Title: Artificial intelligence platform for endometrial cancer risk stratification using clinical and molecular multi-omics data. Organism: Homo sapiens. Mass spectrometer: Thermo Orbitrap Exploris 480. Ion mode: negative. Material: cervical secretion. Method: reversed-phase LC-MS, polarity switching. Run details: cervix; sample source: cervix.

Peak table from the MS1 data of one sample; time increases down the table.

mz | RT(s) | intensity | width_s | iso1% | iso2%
443.075 | 207 | 6.0e5 | 6 | 19 | -
610.806 | 207 | 5.6e5 | 3 | 41 | -
317.023 | 207 | 4.6e5 | 5 | - | -
315.096 | 207 | 4.4e5 | 5 | - | -
201.957 | 207 | 4.3e5 | 113 | - | -
604.070 | 207 | 3.4e5 | 38 | - | -
429.154 | 208 | 3.0e6 | 3 | 25 | 3
116.051 | 208 | 2.1e6 | 4 | - | -
361.072 | 208 | 1.7e6 | 5 | 15 | -
598.368 | 208 | 1.6e6 | 3 | 33 | -
307.068 | 208 | 1.4e6 | 5 | 13 | -
263.140 | 208 | 1.4e6 | 5 | 17 | -
261.041 | 208 | 1.2e6 | 6 | 11 | 31
301.051 | 208 | 1.2e6 | 6 | 19 | -
882.867 | 208 | 8.5e5 | 6 | 22 | -
345.094 | 208 | 7.6e5 | 4 | 27 | -
377.044 | 208 | 7.6e5 | 6 | 18 | -
142.066 | 208 | 5.9e5 | 5 | - | -
367.089 | 208 | 5.8e5 | 6 | - | -
1023.963 | 208 | 5.1e5 | 3 | 34 | -
159.093 | 208 | 4.9e5 | 5 | - | -
323.042 | 208 | 4.5e5 | 3 | - | -
451.136 | 208 | 4.3e5 | 3 | - | -
288.060 | 208 | 4.1e5 | 4 | - | -
505.140 | 208 | 3.7e5 | 3 | - | -
279.099 | 208 | 3.7e5 | 6 | - | -
469.241 | 208 | 3.5e5 | 4 | - | -
258.987 | 208 | 3.4e5 | 29 | - | -
261.088 | 208 | 3.3e5 | 7 | - | -
293.151 | 209 | 7.0e5 | 5 | 21 | -
800.449 | 209 | 4.0e5 | 3 | 105 | -
221.093 | 209 | 3.3e5 | 11 | - | -
571.131 | 209 | 2.0e6 | 3 | 21 | -
202.108 | 209 | 1.0e6 | 5 | 10 | -
450.708 | 209 | 1.0e6 | 3 | 58 | -
672.863 | 209 | 6.9e5 | 4 | 71 | -
200.093 | 209 | 5.0e5 | 4 | - | -
116.072 | 209 | 5.0e5 | 91 | - | -
379.173 | 209 | 4.3e5 | 3 | - | -
893.910 | 209 | 4.0e5 | 4 | - | -
117.019 | 209 | 3.9e5 | 71 | - | -
929.886 | 209 | 3.9e5 | 4 | - | -
627.132 | 209 | 3.6e5 | 3 | - | -
296.100 | 209 | 3.5e5 | 5 | - | -
873.414 | 209 | 3.4e5 | 2 | - | -
451.181 | 209 | 3.3e5 | 7 | - | -
134.047 | 210 | 3.0e6 | 7 | - | -
736.289 | 210 | 1.6e6 | 3 | 32 | -
243.171 | 210 | 1.5e6 | 4 | 12 | -
266.089 | 210 | 8.2e5 | 7 | - | -
326.111 | 210 | 7.7e5 | 6 | - | -
265.119 | 210 | 3.6e5 | 10 | - | -
304.063 | 210 | 3.3e5 | 5 | - | -
415.231 | 211 | 2.0e6 | 4 | 19 | -
429.199 | 211 | 1.7e6 | 5 | 21 | -
588.109 | 211 | 1.1e6 | 5 | 23 | -
302.066 | 211 | 1.0e6 | 7 | - | -
328.045 | 211 | 7.6e5 | 4 | - | -
449.179 | 211 | 4.1e5 | 4 | - | -
588.296 | 211 | 4.1e5 | 3 | - | -
390.134 | 211 | 3.4e5 | 3 | - | -
413.133 | 211 | 6.5e5 | 3 | 38 | -
272.057 | 211 | 5.3e5 | 5 | - | -
208.061 | 211 | 5.0e5 | 5 | - | -
142.051 | 211 | 4.8e5 | 5 | - | -
275.032 | 211 | 4.2e5 | 5 | - | -
562.119 | 211 | 3.8e5 | 3 | - | -
388.173 | 211 | 3.7e5 | 3 | - | -
225.924 | 211 | 3.7e5 | 33 | - | -
148.044 | 211 | 3.6e5 | 5 | - | -
458.262 | 211 | 3.6e5 | 3 | - | -
900.403 | 211 | 3.5e5 | 3 | - | -
396.140 | 211 | 3.5e5 | 4 | - | -
630.324 | 211 | 3.5e5 | 4 | 65 | -
103.040 | 212 | 1.3e6 | 3 | - | -
344.183 | 212 | 5.0e5 | 3 | - | -
438.734 | 212 | 4.7e5 | 5 | - | -
274.120 | 213 | 8.3e5 | 5 | 16 | -
329.183 | 213 | 4.2e5 | 5 | - | -
126.002 | 213 | 3.5e5 | 7 | - | -
180.034 | 213 | 6.7e5 | 6 | - | -
527.230 | 213 | 4.4e5 | 4 | 37 | -
261.128 | 214 | 1.5e6 | 8 | 13 | -
304.130 | 214 | 7.3e5 | 4 | 22 | -
421.173 | 214 | 6.9e5 | 3 | - | -
523.786 | 214 | 6.9e5 | 4 | 42 | -
611.138 | 214 | 6.2e5 | 5 | 25 | -
392.183 | 214 | 3.4e5 | 4 | - | -
382.101 | 215 | 1.2e6 | 6 | 20 | -
317.091 | 215 | 1.2e6 | 3 | 11 | -
194.046 | 215 | 7.0e5 | 5 | - | -
260.104 | 215 | 6.8e5 | 6 | - | -
574.740 | 215 | 4.8e5 | 7 | 64 | -
501.248 | 215 | 3.4e5 | 3 | - | -
158.939 | 215 | 1.4e6 | 152 | - | -
738.379 | 215 | 5.6e5 | 3 | 36 | -
368.686 | 215 | 5.1e5 | 3 | - | -
374.078 | 215 | 4.1e5 | 3 | - | -
263.054 | 216 | 2.3e6 | 5 | 17 | -
163.040 | 216 | 2.3e6 | 5 | 10 | -
135.045 | 216 | 1.6e6 | 5 | 9 | -
103.040 | 216 | 1.5e6 | 9 | - | -
203.033 | 216 | 1.2e6 | 5 | - | -
266.028 | 216 | 1.2e6 | 4 | 13 | -
385.091 | 216 | 9.4e5 | 3 | 21 | -
285.036 | 216 | 6.7e5 | 4 | - | -
119.050 | 216 | 6.5e5 | 4 | - | -
293.064 | 216 | 6.0e5 | 5 | - | -
239.009 | 216 | 5.7e5 | 5 | - | -
592.237 | 216 | 4.7e5 | 5 | - | -
667.341 | 216 | 3.5e5 | 5 | - | -
220.065 | 216 | 3.5e5 | 5 | - | -
361.117 | 216 | 3.4e5 | 4 | - | -
361.022 | 216 | 3.3e5 | 5 | - | -
572.115 | 217 | 1.4e6 | 3 | - | -
145.051 | 217 | 7.5e5 | 5 | - | -
339.040 | 217 | 6.1e5 | 5 | - | -
199.007 | 217 | 5.0e5 | 5 | - | -
392.684 | 217 | 4.5e5 | 3 | 24 | -
294.991 | 217 | 4.1e5 | 5 | - | -
293.114 | 217 | 3.6e5 | 11 | - | -
291.099 | 217 | 1.2e6 | 4 | - | -
285.182 | 217 | 9.5e5 | 5 | 11 | -
225.161 | 217 | 8.2e5 | 5 | 13 | -
309.143 | 217 | 6.9e5 | 10 | - | -
261.137 | 217 | 3.4e5 | 5 | - | -
672.332 | 218 | 4.7e5 | 3 | - | -
78.959 | 219 | 1.2e6 | 5 | - | -
394.162 | 219 | 7.7e5 | 5 | 28 | -
595.142 | 219 | 5.9e5 | 3 | - | -
73.030 | 219 | 1.4e6 | 16 | - | -
259.130 | 219 | 7.9e5 | 5 | - | -
622.321 | 219 | 4.5e5 | 3 | 53 | -
429.199 | 220 | 3.1e6 | 4 | 21 | -
718.389 | 220 | 7.5e5 | 4 | 52 | -
451.182 | 220 | 7.0e5 | 4 | - | -
790.398 | 220 | 4.0e5 | 3 | 92 | -
856.989 | 220 | 3.6e5 | 4 | 94 | -
96.970 | 221 | 1.7e6 | 5 | - | -
202.109 | 221 | 1.7e6 | 4 | - | -
669.808 | 221 | 1.6e6 | 5 | 69 | -
603.313 | 221 | 1.1e6 | 4 | 71 | -
315.133 | 221 | 9.2e5 | 5 | - | -
357.214 | 221 | 6.6e5 | 7 | 14 | -
465.199 | 221 | 5.5e5 | 5 | 32 | -
327.135 | 221 | 3.5e5 | 3 | - | -
680.799 | 221 | 3.5e5 | 5 | 72 | -
204.981 | 221 | 3.4e5 | 13 | - | -
329.126 | 221 | 7.4e5 | 5 | 17 | -
252.088 | 221 | 4.8e5 | 5 | - | -
652.834 | 221 | 4.3e5 | 3 | - | -
218.997 | 221 | 3.6e5 | 13 | - | -
538.258 | 222 | 9.3e5 | 4 | 47 | -
195.052 | 222 | 5.8e5 | 6 | - | -
518.709 | 222 | 3.5e5 | 5 | - | -
375.167 | 223 | 8.4e5 | 4 | 15 | -
681.345 | 223 | 6.8e5 | 3 | 69 | -
130.059 | 223 | 5.5e5 | 9 | - | -
422.157 | 223 | 4.4e5 | 3 | - | -
721.353 | 223 | 4.2e5 | 4 | - | -
457.697 | 223 | 1.9e6 | 4 | 40 | -
345.143 | 223 | 1.2e6 | 5 | 21 | -
259.112 | 223 | 8.3e5 | 4 | - | -
415.219 | 223 | 6.9e5 | 5 | - | -
489.210 | 223 | 6.4e5 | 4 | 25 | 28
348.118 | 223 | 3.6e5 | 5 | - | -
572.774 | 224 | 5.0e5 | 4 | 56 | -
330.204 | 225 | 2.0e6 | 5 | 15 | -
475.242 | 225 | 1.5e6 | 4 | 61 | -
361.118 | 225 | 7.2e5 | 3 | - | -
745.865 | 225 | 6.1e5 | 4 | 107 | -
486.234 | 225 | 3.3e5 | 4 | 46 | -
220.065 | 225 | 9.4e5 | 5 | - | -
90.010 | 225 | 3.9e5 | 21 | - | -
171.066 | 225 | 3.5e5 | 6 | - | -
300.193 | 226 | 7.3e5 | 9 | 15 | -
188.093 | 226 | 6.1e5 | 5 | - | -
531.784 | 226 | 5.9e5 | 4 | - | -
325.174 | 226 | 3.4e5 | 5 | - | -
142.066 | 227 | 1.8e6 | 3 | - | -
78.959 | 227 | 1.1e6 | 17 | - | -
295.957 | 227 | 8.5e5 | 3 | - | -
899.096 | 227 | 7.8e5 | 5 | 138 | -
729.405 | 227 | 5.8e5 | 3 | 99 | -
293.115 | 227 | 4.0e5 | 5 | - | -
297.954 | 227 | 3.7e5 | 3 | - | -
91.030 | 227 | 3.4e5 | 4 | - | -
470.225 | 227 | 3.3e5 | 5 | - | -
179.057 | 227 | 2.4e6 | 5 | 7 | -
186.056 | 227 | 1.5e6 | 4 | 12 | -
539.763 | 227 | 1.3e6 | 5 | 68 | -
103.040 | 227 | 1.3e6 | 5 | - | -
73.030 | 227 | 1.2e6 | 8 | - | -
343.199 | 227 | 5.7e5 | 11 | - | -
400.220 | 227 | 5.5e5 | 5 | - | -
470.669 | 227 | 5.2e5 | 7 | 52 | -
651.311 | 227 | 3.7e5 | 4 | - | -
316.188 | 228 | 1.6e6 | 6 | 16 | -
286.177 | 228 | 1.1e6 | 8 | 16 | -
784.712 | 228 | 8.7e5 | 3 | - | -
